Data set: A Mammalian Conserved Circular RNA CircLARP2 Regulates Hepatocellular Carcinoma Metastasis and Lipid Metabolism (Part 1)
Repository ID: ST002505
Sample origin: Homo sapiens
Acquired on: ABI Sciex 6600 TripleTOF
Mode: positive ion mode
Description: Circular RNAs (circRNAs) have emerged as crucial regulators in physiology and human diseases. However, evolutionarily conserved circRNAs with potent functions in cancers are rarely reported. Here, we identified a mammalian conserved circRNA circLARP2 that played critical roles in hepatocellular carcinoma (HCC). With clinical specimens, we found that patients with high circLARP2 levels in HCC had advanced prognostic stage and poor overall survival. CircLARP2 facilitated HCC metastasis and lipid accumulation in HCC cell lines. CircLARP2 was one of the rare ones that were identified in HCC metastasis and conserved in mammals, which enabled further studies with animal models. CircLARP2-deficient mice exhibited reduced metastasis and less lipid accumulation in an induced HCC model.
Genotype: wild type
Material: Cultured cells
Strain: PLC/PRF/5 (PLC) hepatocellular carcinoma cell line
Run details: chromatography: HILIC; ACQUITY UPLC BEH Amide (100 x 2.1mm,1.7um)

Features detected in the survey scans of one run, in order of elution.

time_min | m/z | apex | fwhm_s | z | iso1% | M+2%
13.08 | 788.614 | 6.8e6 | 39 | - | - | -
13.08 | 659.596 | 4.7e6 | 13 | 1 | 47 | -
13.08 | 894.693 | 4.6e6 | 18 | 1 | 57 | -
13.08 | 558.560 | 4.2e6 | 7 | 1 | 39 | -
13.08 | 948.733 | 4.0e6 | 6 | 1 | 53 | 19
13.08 | 624.628 | 3.2e6 | 6 | 1 | 42 | -
13.08 | 709.611 | 3.0e6 | 7 | 1 | 45 | -
13.08 | 282.279 | 3.0e6 | 13 | 1 | 25 | -
13.08 | 854.720 | 2.6e6 | 6 | - | - | -
13.08 | 600.607 | 2.3e6 | 5 | 1 | 36 | -
13.08 | 829.707 | 2.2e6 | 6 | - | - | -
13.08 | 771.606 | 1.6e6 | 9 | - | - | -
13.08 | 759.571 | 1.6e6 | 16 | - | - | -
13.08 | 970.715 | 1.5e6 | 7 | 1 | 77 | -
13.08 | 894.633 | 1.5e6 | 7 | 1 | 49 | -
13.08 | 466.498 | 1.2e6 | 7 | - | - | -
13.09 | 633.580 | 6.1e6 | 10 | 1 | 54 | 14
13.09 | 902.698 | 4.1e6 | 7 | 1 | 63 | -
13.11 | 1616.321 | 5.0e6 | 6 | 1 | 103 | 83
13.11 | 1136.801 | 3.5e6 | 7 | 1 | 72 | -
13.11 | 1478.267 | 2.9e6 | 6 | 1 | 128 | 63
13.11 | 1622.352 | 1.8e6 | 9 | - | - | -
13.11 | 1262.168 | 1.6e6 | 16 | 1 | 94 | 50
13.12 | 1321.870 | 3.1e6 | 8 | 1 | 77 | -
13.12 | 782.604 | 3.0e6 | 10 | 1 | 67 | -
13.12 | 918.694 | 2.0e6 | 8 | 1 | 54 | -
13.12 | 1356.908 | 2.0e6 | 7 | 1 | 101 | 34
13.13 | 837.680 | 1.7e7 | 10 | 1 | 57 | -
13.13 | 824.614 | 8.6e6 | 7 | 1 | 51 | 27
13.13 | 506.471 | 5.6e6 | 7 | 1 | 43 | -
13.13 | 622.610 | 4.1e6 | 9 | 1 | 56 | -
13.13 | 690.649 | 3.6e6 | 5 | - | - | -
13.13 | 691.673 | 3.3e6 | 5 | 1 | 46 | 23
13.13 | 747.731 | 1.8e6 | 4 | 1 | 49 | -
13.13 | 719.701 | 1.2e6 | 6 | - | - | -
13.15 | 610.591 | 1.2e7 | 6 | 1 | 47 | -
13.15 | 586.591 | 6.2e6 | 7 | 1 | 48 | 10
13.15 | 968.737 | 2.4e6 | 7 | 1 | 59 | -
13.15 | 683.596 | 2.3e6 | 7 | 1 | 41 | -
13.15 | 1118.791 | 2.0e6 | 8 | 1 | 107 | 35
13.15 | 598.591 | 1.6e6 | 8 | 1 | 43 | -
13.15 | 830.726 | 1.4e6 | 6 | - | - | -
13.15 | 652.623 | 1.2e6 | 7 | - | - | -
13.17 | 463.447 | 2.1e7 | 7 | 1 | 29 | 4
13.17 | 1361.863 | 2.1e7 | 8 | 1 | 79 | 35
13.17 | 1314.199 | 5.6e6 | 6 | 1 | 72 | 42
13.17 | 1452.252 | 4.0e6 | 6 | 1 | 93 | 56
13.17 | 1590.304 | 3.6e6 | 5 | 1 | 76 | 47
13.17 | 986.749 | 3.4e6 | 7 | 1 | 77 | 34
13.17 | 644.632 | 2.5e6 | 7 | - | - | -
13.17 | 684.568 | 2.5e6 | 9 | 1 | 56 | -
13.17 | 823.626 | 2.4e6 | 7 | - | - | -
13.18 | 262.252 | 1.4e7 | 7 | 1 | 19 | -
13.18 | 1008.731 | 2.6e6 | 7 | 1 | 51 | -
13.18 | 280.263 | 2.4e6 | 6 | - | - | -
13.18 | 366.139 | 2.2e6 | 6 | - | - | -
13.19 | 1288.184 | 3.6e6 | 5 | 1 | 82 | 43
13.20 | 811.662 | 1.0e7 | 3 | 1 | 46 | -
13.20 | 584.576 | 5.6e6 | 6 | 1 | 46 | -
13.20 | 892.677 | 1.6e6 | 7 | - | - | -
13.20 | 664.633 | 1.2e6 | 5 | - | - | -
13.21 | 960.733 | 1.5e7 | 7 | 1 | 55 | 23
13.21 | 801.654 | 1.3e7 | 3 | - | - | -
13.21 | 846.672 | 1.1e7 | 11 | 1 | 60 | 16
13.21 | 618.617 | 1.1e7 | 5 | 1 | 49 | 12
13.21 | 942.723 | 8.0e6 | 7 | 1 | 67 | 20
13.21 | 898.665 | 2.7e6 | 12 | 1 | 51 | -
13.21 | 668.653 | 2.6e6 | 8 | 1 | 51 | -
13.21 | 658.552 | 2.1e6 | 5 | 1 | 48 | -
13.21 | 636.628 | 1.4e6 | 6 | 1 | 40 | -
13.23 | 982.715 | 1.2e7 | 7 | 1 | 61 | 21
13.26 | 849.682 | 1.5e7 | 8 | 1 | 52 | -
13.26 | 669.544 | 2.5e6 | 8 | 1 | 36 | -
13.26 | 992.759 | 2.5e6 | 8 | 1 | 61 | -
13.26 | 1225.827 | 2.0e6 | 7 | 1 | 79 | 30
13.26 | 675.532 | 1.8e6 | 10 | 1 | 42 | -
13.26 | 1014.741 | 1.6e6 | 6 | 1 | 63 | -
13.26 | 865.653 | 1.3e6 | 9 | 1 | 39 | -
13.28 | 796.618 | 1.8e6 | 11 | - | - | -
13.29 | 826.667 | 2.0e7 | 14 | - | - | -
13.29 | 856.677 | 1.3e7 | 11 | 1 | 49 | 16
13.29 | 770.604 | 3.5e6 | 10 | - | - | -
13.29 | 833.709 | 3.2e6 | 8 | 1 | 55 | 13
13.29 | 385.273 | 1.7e6 | 11 | - | - | -
13.29 | 1633.340 | 1.3e6 | 6 | 1 | 111 | 54
13.31 | 830.662 | 6.8e6 | 21 | 1 | 56 | -
13.31 | 822.630 | 6.5e6 | 17 | - | - | -
13.31 | 851.673 | 3.8e6 | 12 | - | - | -
13.31 | 764.593 | 2.4e6 | 8 | 1 | 58 | -
13.31 | 882.694 | 1.9e6 | 14 | 1 | 60 | 23
13.31 | 841.716 | 1.4e6 | 11 | - | - | -
13.32 | 839.639 | 4.8e6 | 7 | 1 | 53 | 23
13.32 | 1602.355 | 1.3e6 | 6 | 1 | 115 | 57
13.34 | 832.620 | 3.9e6 | 8 | 1 | 48 | -
13.34 | 891.653 | 2.6e6 | 8 | 1 | 51 | 17
13.34 | 783.672 | 1.5e6 | 8 | - | - | -
13.34 | 885.637 | 1.4e6 | 9 | 1 | 61 | -
13.34 | 1161.826 | 1.4e6 | 4 | - | - | -
13.35 | 1177.828 | 1.8e7 | 9 | 1 | 71 | 30
13.35 | 1159.821 | 4.8e6 | 5 | - | - | -
